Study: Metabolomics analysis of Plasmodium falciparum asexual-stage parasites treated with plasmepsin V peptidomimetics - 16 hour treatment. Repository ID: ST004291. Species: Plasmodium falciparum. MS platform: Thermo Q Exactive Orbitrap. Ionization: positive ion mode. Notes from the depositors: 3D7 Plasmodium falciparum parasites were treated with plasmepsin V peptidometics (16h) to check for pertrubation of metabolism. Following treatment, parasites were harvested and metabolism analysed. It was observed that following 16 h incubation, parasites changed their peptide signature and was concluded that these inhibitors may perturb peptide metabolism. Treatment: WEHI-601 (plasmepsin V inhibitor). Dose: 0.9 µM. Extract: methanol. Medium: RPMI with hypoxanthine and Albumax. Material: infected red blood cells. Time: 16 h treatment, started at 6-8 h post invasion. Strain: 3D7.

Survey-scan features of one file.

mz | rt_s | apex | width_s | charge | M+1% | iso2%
130.966 | 436 | 6.0e4 | 72 | - | - | -
223.096 | 437 | 2.0e5 | 84 | - | - | -
217.180 | 437 | 3.2e4 | 24 | - | - | -
327.007 | 438 | 5.7e4 | 95 | - | - | -
257.149 | 438 | 4.3e4 | 48 | - | - | -
231.185 | 441 | 4.2e4 | 79 | - | - | -
199.169 | 444 | 4.7e4 | 78 | - | - | -
304.248 | 444 | 3.2e4 | 56 | - | - | -
167.107 | 445 | 3.5e4 | 28 | - | - | -
192.138 | 447 | 1.6e5 | 75 | - | - | -
400.243 | 447 | 1.5e5 | 71 | - | - | -
383.217 | 447 | 9.1e4 | 69 | - | - | -
241.154 | 447 | 4.5e4 | 77 | - | - | -
157.083 | 448 | 3.8e4 | 17 | - | - | -
215.175 | 449 | 4.0e4 | 21 | - | - | -
193.143 | 450 | 6.3e4 | 48 | - | - | -
312.216 | 450 | 3.8e4 | 25 | - | - | -
135.101 | 450 | 3.8e4 | 11 | - | - | -
230.139 | 450 | 3.4e4 | 43 | - | - | -
313.175 | 450 | 3.3e4 | 19 | - | - | -
234.133 | 451 | 2.3e5 | 83 | - | - | -
114.091 | 451 | 1.5e5 | 14 | - | - | -
173.128 | 451 | 6.6e4 | 7 | - | - | -
207.124 | 451 | 4.5e4 | 70 | - | - | -
344.227 | 451 | 3.4e4 | 17 | - | - | -
215.126 | 451 | 3.4e4 | 24 | - | - | -
211.133 | 452 | 5.9e4 | 8 | - | - | -
256.164 | 452 | 5.4e4 | 6 | - | - | -
152.128 | 452 | 3.2e4 | 24 | - | - | -
525.374 | 453 | 1.3e5 | 8 | - | - | -
546.353 | 453 | 1.3e5 | 6 | - | - | -
177.054 | 453 | 1.3e5 | 6 | - | - | -
239.089 | 453 | 6.9e4 | 38 | - | - | -
193.133 | 453 | 4.3e4 | 5 | - | - | -
656.278 | 453 | 3.9e4 | 4 | - | - | -
432.280 | 453 | 3.5e4 | 24 | - | - | -
568.334 | 453 | 3.3e4 | 6 | - | - | -
195.123 | 454 | 2.8e5 | 12 | - | - | -
400.341 | 454 | 2.1e5 | 13 | 1 | 20 | -
239.139 | 454 | 2.0e5 | 7 | - | - | -
